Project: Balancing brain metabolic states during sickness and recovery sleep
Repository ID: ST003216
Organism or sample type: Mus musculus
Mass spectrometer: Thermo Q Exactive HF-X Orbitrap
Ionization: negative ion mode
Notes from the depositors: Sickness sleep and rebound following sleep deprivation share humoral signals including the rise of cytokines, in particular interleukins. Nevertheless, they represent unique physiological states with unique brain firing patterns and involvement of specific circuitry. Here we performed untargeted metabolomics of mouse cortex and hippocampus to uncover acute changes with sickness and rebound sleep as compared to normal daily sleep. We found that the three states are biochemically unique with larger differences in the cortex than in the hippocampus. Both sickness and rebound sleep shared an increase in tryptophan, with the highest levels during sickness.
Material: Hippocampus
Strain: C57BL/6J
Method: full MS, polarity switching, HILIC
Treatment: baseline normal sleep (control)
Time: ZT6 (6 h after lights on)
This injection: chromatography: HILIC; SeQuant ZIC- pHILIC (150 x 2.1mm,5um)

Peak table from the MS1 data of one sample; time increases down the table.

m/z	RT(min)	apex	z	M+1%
473.2814	1.23	3.1e6	1	29
421.2256	1.23	1.6e6	1	22
397.2254	1.23	4.5e5	-	-
87.0449	1.25	3.8e6	-	-
534.9833	1.25	3.8e6	1	15
506.9881	1.25	2.6e6	1	13
513.2739	1.25	1.5e6	1	24
309.1735	1.25	9.9e5	-	-
353.2146	1.25	8.5e5	1	27
279.1627	1.25	6.8e5	-	-
353.1996	1.25	6.6e5	-	-
882.5279	1.25	4.7e5	-	-
81.2968	1.25	4.6e5	-	-
81.2976	1.25	4.0e5	-	-
337.1836	1.25	3.2e5	-	-
333.2556	1.27	4.5e6	1	20
93.0343	1.27	4.3e6	-	-
442.9923	1.27	2.3e6	1	11
416.7599	1.27	1.8e6	2	51
885.5493	1.27	1.4e6	1	68
788.5440	1.27	1.1e6	1	44
786.5282	1.27	8.7e5	1	49
883.5329	1.27	8.7e5	1	53
277.1838	1.27	8.0e5	-	-
323.1678	1.27	6.5e5	-	-
810.5287	1.27	6.5e5	1	68
309.1521	1.27	5.9e5	-	-
412.9819	1.27	5.7e5	-	-
183.0101	1.27	5.5e5	-	-
307.1940	1.27	5.1e5	-	-
362.2361	1.27	5.1e5	-	-
77.7929	1.27	4.9e5	-	-
878.4965	1.27	4.8e5	1	69
546.3190	1.27	4.8e5	-	-
832.5127	1.27	4.7e5	1	59
393.7676	1.27	4.7e5	2	35
549.3187	1.27	4.6e5	-	-
77.7936	1.27	4.4e5	-	-
266.1467	1.27	4.4e5	-	-
760.5121	1.27	4.2e5	-	-
392.7602	1.27	3.8e5	-	-
66.2876	1.27	3.5e5	-	-
66.2882	1.27	3.4e5	-	-
305.2473	1.29	2.4e6	1	31
75.8096	1.29	2.1e6	-	-
555.2716	1.29	8.6e5	1	44
329.2478	1.29	8.0e5	1	18
307.2634	1.29	6.9e5	-	-
291.1994	1.29	5.7e5	-	-
76.0598	1.29	4.8e5	-	-
857.5173	1.29	4.5e5	-	-
76.0605	1.29	4.5e5	-	-
369.2998	1.29	3.8e5	-	-
367.1587	1.29	3.7e5	-	-
518.2876	1.29	3.7e5	-	-
277.2167	1.29	3.4e5	-	-
341.1782	1.29	3.2e5	-	-
283.1098	1.29	3.2e5	-	-
292.1598	1.29	3.1e5	-	-
531.2716	1.29	3.1e5	-	-
253.2168	1.30	2.5e6	1	16
75.8089	1.30	2.1e6	-	-
331.2633	1.30	1.3e6	1	29
241.1439	1.30	9.8e5	-	-
295.1367	1.30	6.3e5	-	-
70.3129	1.30	4.9e5	-	-
70.3135	1.30	4.7e5	-	-
467.3132	1.30	3.5e5	-	-
483.2718	1.30	3.1e5	-	-
279.2323	1.32	4.4e6	1	21
270.2068	1.32	2.6e6	1	20
241.2167	1.32	1.8e6	-	-
303.1889	1.32	1.2e6	1	20
509.2870	1.32	1.2e6	1	24
269.2117	1.32	8.5e5	-	-
248.0794	1.32	8.3e5	2	41
267.2324	1.32	7.2e5	1	26
295.2270	1.32	5.0e5	-	-
303.2467	1.32	4.7e5	-	-
259.2425	1.32	3.6e5	-	-
746.5125	1.34	2.9e6	1	53
766.5390	1.34	2.3e6	1	42
762.5072	1.34	2.2e6	1	39
790.5386	1.34	2.0e6	1	61
772.5280	1.34	1.5e6	1	46
774.5442	1.34	1.4e6	1	47
297.1469	1.34	1.1e6	-	-
750.5440	1.34	9.1e5	1	41
303.2770	1.34	8.8e5	-	-
309.2792	1.34	7.9e5	-	-
271.2272	1.34	6.5e5	-	-
726.5437	1.34	6.3e5	1	53
738.5074	1.34	6.3e5	1	38
722.5124	1.34	6.2e5	-	-
213.1855	1.34	5.8e5	-	-
716.5229	1.34	3.8e5	-	-
313.2375	1.34	3.7e5	-	-
309.1696	1.34	3.5e5	-	-
157.1229	1.36	4.8e6	-	-
121.0291	1.36	4.2e6	-	-
199.1698	1.36	4.1e6	1	11
101.0604	1.36	4.1e6	-	-
107.0360	1.36	2.6e6	-	-
109.0403	1.36	2.0e6	-	-
83.0248	1.36	1.7e6	-	-
277.1800	1.36	1.5e6	1	19
748.5287	1.36	1.2e6	1	39
764.5232	1.36	8.9e5	1	50
82.0408	1.36	8.5e5	-	-
788.5233	1.36	8.2e5	1	38
91.0299	1.36	7.6e5	-	-
301.2165	1.36	7.2e5	-	-
120.0563	1.36	6.8e5	-	-
159.0665	1.36	5.0e5	-	-
131.0351	1.36	4.7e5	-	-
742.5387	1.36	4.7e5	1	53
319.2267	1.36	4.3e5	-	-
299.2012	1.36	4.0e5	-	-
175.0620	1.36	3.9e5	-	-
700.5275	1.36	3.3e5	1	70
299.1854	1.36	3.2e5	-	-
347.2093	1.38	3.8e6	2	49
132.0563	1.38	1.5e6	-	-
163.0622	1.38	1.2e6	-	-
134.0356	1.38	8.6e5	-	-
136.0511	1.38	7.8e5	-	-
148.0513	1.38	7.7e5	-	-
122.0356	1.38	6.3e5	-	-
77.2713	1.38	5.5e5	-	-
269.1387	1.38	5.1e5	-	-
317.2113	1.38	4.2e5	-	-
608.3197	1.38	3.9e5	-	-
124.0512	1.38	3.9e5	-	-
653.3004	1.38	3.7e5	-	-
70.8167	1.40	3.7e6	-	-
711.4220	1.40	1.7e6	1	47
297.1255	1.40	1.2e6	1	21
239.0591	1.40	1.0e6	-	-
223.0278	1.40	7.4e5	-	-
447.1334	1.40	6.2e5	-	-
635.2896	1.40	5.6e5	-	-
255.2436	1.40	4.4e5	-	-
77.2720	1.40	3.8e5	-	-
249.1491	1.40	3.2e5	-	-
165.0404	1.42	1.6e6	-	-
339.3260	1.42	9.7e5	-	-
303.1873	1.42	4.7e5	-	-
693.4115	1.42	3.9e5	-	-
149.0091	1.42	3.6e5	-	-
297.0463	1.42	3.2e5	-	-
311.2949	1.43	2.9e6	1	20
171.1386	1.43	2.1e6	-	-
297.2794	1.43	4.6e5	-	-
758.5700	1.43	3.3e5	-	-
866.5548	1.45	1.1e6	1	72
221.0814	1.45	7.7e5	-	-
868.5697	1.45	7.7e5	1	64
286.2727	1.45	4.8e5	-	-
284.2550	1.45	4.5e5	-	-
846.5856	1.45	4.1e5	1	81
313.0780	1.45	3.7e5	-	-
673.4806	1.45	3.4e5	-	-
820.5707	1.47	4.6e6	1	53
87.0449	1.47	3.8e6	-	-
401.2899	1.47	2.6e6	1	26
842.5547	1.47	2.0e6	1	48
71.0676	1.47	1.3e6	-	-
71.0682	1.47	1.1e6	-	-
723.5948	1.47	9.6e5	-	-
568.2670	1.47	8.4e5	-	-
281.8806	1.47	8.2e5	-	-
870.5861	1.47	7.8e5	1	45
284.6569	1.47	7.7e5	-	-
154.0869	1.47	7.5e5	-	-
403.3055	1.47	7.1e5	-	-
699.4963	1.47	5.3e5	-	-
792.5396	1.47	5.2e5	-	-
213.1491	1.47	5.1e5	-	-
417.3212	1.47	4.4e5	-	-
185.1179	1.47	4.1e5	-	-
189.0916	1.47	4.1e5	-	-
340.3293	1.47	3.6e5	-	-
418.3164	1.47	3.4e5	-	-
199.1335	1.47	3.2e5	-	-
297.2427	1.49	3.3e6	1	31
269.2480	1.49	2.8e6	1	18
284.2576	1.49	1.1e6	-	-
344.2799	1.49	9.7e5	-	-
326.2694	1.49	8.2e5	-	-
282.2889	1.49	7.4e5	-	-
282.2413	1.49	7.2e5	-	-
393.2770	1.49	6.6e5	1	31
371.2795	1.49	6.3e5	-	-
284.2269	1.49	6.1e5	-	-
715.6089	1.49	4.9e5	-	-
619.2879	1.49	4.7e5	-	-
186.1131	1.49	4.5e5	-	-
818.5547	1.49	4.1e5	-	-
211.1334	1.49	4.1e5	-	-
242.2202	1.49	3.7e5	-	-
485.2794	1.49	3.2e5	-	-
279.1234	1.51	3.3e6	1	20
70.5714	1.51	9.0e5	-	-
285.1254	1.51	8.4e5	-	-
283.2462	1.51	8.1e5	-	-
255.2439	1.51	4.5e5	-	-
310.3108	1.51	3.7e5	-	-
848.6011	1.51	3.7e5	-	-
81.0456	1.51	3.3e5	-	-
227.1283	1.51	3.2e5	-	-
451.2444	1.51	3.0e5	-	-
299.2582	1.53	1.1e6	-	-
70.5708	1.53	1.1e6	-	-
123.0212	1.53	6.2e5	-	-
145.0502	1.53	5.6e5	-	-
97.0292	1.53	5.1e5	-	-
268.2639	1.53	3.9e5	-	-
457.1859	1.53	3.8e5	-	-
127.0397	1.53	3.7e5	-	-
143.1073	1.55	4.4e6	-	-
101.0605	1.55	4.1e6	-	-
296.2587	1.55	3.8e6	1	17
129.0917	1.55	2.9e6	-	-
413.1961	1.55	2.9e6	1	26
283.2515	1.55	2.0e6	-	-
205.1592	1.55	1.1e6	-	-
329.2688	1.55	9.1e5	-	-
794.5546	1.55	5.9e5	1	46
724.5977	1.55	5.2e5	-	-
385.1779	1.55	4.7e5	-	-
373.2587	1.55	4.4e5	-	-
141.0917	1.55	4.3e5	-	-
219.1022	1.55	4.3e5	-	-
789.5758	1.55	4.2e5	1	47
395.2430	1.55	3.3e5	-	-
268.2279	1.55	3.2e5	-	-
209.1179	1.55	3.1e5	-	-
109.0404	1.56	1.9e6	-	-
107.0360	1.56	1.7e6	-	-
133.0655	1.56	1.7e6	-	-
91.0299	1.56	1.1e6	-	-
132.0564	1.56	1.1e6	-	-
163.0621	1.56	9.9e5	-	-
148.0513	1.56	9.4e5	-	-
92.0252	1.56	8.8e5	-	-
120.0564	1.56	8.6e5	-	-
130.0407	1.56	7.4e5	-	-
110.0356	1.56	6.0e5	-	-
284.6573	1.56	4.9e5	-	-
482.2153	1.56	3.4e5	-	-
128.0349	1.58	4.4e6	-	-
242.1757	1.58	3.3e6	1	15
298.2743	1.58	1.8e6	1	21
280.2644	1.58	1.2e6	1	24
155.1074	1.58	5.7e5	-	-
284.2768	1.58	5.2e5	-	-
310.2378	1.58	3.9e5	-	-
125.0968	1.58	3.5e5	-	-
121.0291	1.60	4.2e6	-	-
314.2692	1.60	9.1e5	-	-
226.1808	1.60	9.0e5	-	-
312.2537	1.60	8.7e5	-	-
528.3084	1.60	5.9e5	-	-
791.5914	1.60	3.2e5	1	63
177.0917	1.60	3.2e5	-	-
844.5629	1.60	3.0e5	-	-
185.0273	1.62	2.8e6	1	11
462.2981	1.62	1.6e6	1	29
171.1022	1.62	1.6e6	-	-
464.3135	1.62	5.4e5	-	-
229.1552	1.62	3.8e5	-	-
163.1124	1.62	3.5e5	-	-
93.0343	1.64	4.3e6	-	-
112.9853	1.64	3.5e6	-	-
500.2774	1.64	3.1e6	1	31
241.0841	1.64	1.9e6	-	-
215.1102	1.64	6.8e5	-	-
212.1651	1.64	4.1e5	-	-
282.2438	1.64	4.0e5	-	-
167.0709	1.64	3.7e5	-	-
225.1127	1.64	3.3e5	-	-
153.0917	1.64	3.2e5	-	-
106.0407	1.66	2.5e6	-	-
478.2929	1.66	2.3e6	1	30
283.3011	1.66	1.7e6	-	-
228.1600	1.66	6.4e5	-	-
199.0971	1.66	3.5e5	-	-
138.0192	1.68	3.4e6	-	-
129.0554	1.68	1.0e6	-	-
99.0449	1.68	6.7e5	-	-
282.2890	1.68	4.2e5	-	-
214.0539	1.68	3.8e5	-	-
70.8174	1.69	2.3e6	-	-
357.2023	1.69	1.4e6	-	-
480.3086	1.69	1.4e6	1	31
483.1152	1.69	1.2e6	-	-
436.2822	1.69	8.2e5	1	22
199.7690	1.69	6.4e5	3	28
155.0710	1.69	6.0e5	-	-
300.1570	1.69	6.0e5	-	-
113.0605	1.69	5.9e5	-	-
241.1076	1.69	5.7e5	-	-
123.0212	1.69	5.5e5	-	-
193.0501	1.69	5.0e5	-	-
271.1184	1.69	4.2e5	-	-
628.3247	1.69	3.7e5	-	-
193.0865	1.69	3.4e5	-	-
227.0921	1.69	3.1e5	-	-
101.0605	1.71	4.8e6	-	-
300.1808	1.71	2.2e6	1	15
452.2773	1.71	1.8e6	1	18
604.3248	1.71	7.0e5	1	37
522.3555	1.71	4.7e5	-	-
199.0066	1.71	3.2e5	-	-
87.0449	1.73	3.8e6	-	-
463.2822	1.73	7.4e5	-	-
341.0187	1.73	7.3e5	-	-
403.0190	1.73	6.9e5	-	-
457.2351	1.73	5.2e5	-	-
213.9633	1.73	4.1e5	-	-
582.3403	1.75	5.0e6	1	30
584.3562	1.75	2.7e6	1	32
437.2662	1.75	2.2e6	1	19
254.1157	1.75	1.9e6	-	-
157.0866	1.75	1.2e6	-	-
461.2665	1.75	1.1e6	-	-
520.3397	1.75	8.1e5	1	28
170.1182	1.75	5.3e5	-	-
149.0603	1.75	4.7e5	-	-
255.2247	1.75	3.7e5	-	-
255.0871	1.75	3.1e5	-	-
143.1073	1.77	3.7e6	-	-
138.0193	1.77	3.6e6	-	-
494.3243	1.77	3.5e6	1	22
464.2772	1.77	2.0e6	1	21
131.0710	1.77	1.4e6	-	-
78.9588	1.77	1.3e6	-	-
468.2484	1.77	8.3e5	-	-
152.9954	1.77	7.2e5	-	-
206.0817	1.77	7.0e5	-	-
180.0189	1.77	6.3e5	-	-
172.9909	1.77	5.6e5	-	-
202.1080	1.77	5.3e5	-	-
171.0117	1.77	4.5e5	-	-
236.0923	1.77	4.1e5	-	-
111.0448	1.77	4.1e5	-	-
419.2560	1.77	4.0e5	-	-
433.2348	1.77	4.0e5	-	-
135.0448	1.79	1.1e6	-	-
172.0975	1.79	9.8e5	-	-
289.1648	1.79	9.1e5	-	-
185.0814	1.79	6.3e5	-	-
245.1024	1.79	5.9e5	-	-
163.0162	1.79	5.1e5	-	-
159.0297	1.79	4.5e5	-	-
293.1494	1.79	4.3e5	-	-
165.0552	1.79	4.0e5	-	-
201.0765	1.79	3.8e5	-	-
133.0056	1.79	3.7e5	-	-
236.1052	1.79	3.5e5	-	-
87.0449	1.81	4.9e6	-	-
121.0291	1.81	4.9e6	-	-
190.1444	1.81	4.7e6	-	-
85.0293	1.81	3.8e6	-	-
132.0563	1.81	3.3e6	-	-
163.0622	1.81	2.3e6	-	-
103.0398	1.81	2.1e6	-	-
148.0513	1.81	1.6e6	-	-
109.0404	1.81	1.6e6	-	-
152.5343	1.81	1.5e6	-	-
115.0397	1.81	1.4e6	-	-
171.0660	1.81	1.2e6	-	-
136.0512	1.81	1.2e6	-	-
186.1131	1.81	1.1e6	-	-
306.0758	1.81	9.7e5	-	-
261.1337	1.81	8.4e5	-	-
143.0709	1.81	8.1e5	-	-
173.0826	1.81	8.1e5	-	-
120.0564	1.81	7.8e5	-	-
143.0346	1.81	7.0e5	-	-
91.0299	1.81	6.9e5	-	-
124.0512	1.81	6.6e5	-	-
130.0506	1.81	6.5e5	-	-
201.1127	1.81	6.4e5	-	-
231.0869	1.81	6.2e5	-	-
172.1339	1.81	6.0e5	-	-
137.0353	1.81	5.9e5	-	-
187.0613	1.81	5.6e5	-	-
156.0663	1.81	5.4e5	-	-
215.0919	1.81	5.3e5	-	-
92.0252	1.81	5.3e5	-	-
170.0818	1.81	5.0e5	-	-
158.0819	1.81	4.6e5	-	-
297.1336	1.81	4.4e5	-	-
82.0409	1.81	3.9e5	-	-
99.0085	1.81	3.6e5	-	-
226.1081	1.81	3.6e5	-	-
159.1022	1.81	3.1e5	-	-
88.0401	1.81	3.1e5	-	-
469.0996	1.82	1.8e6	-	-
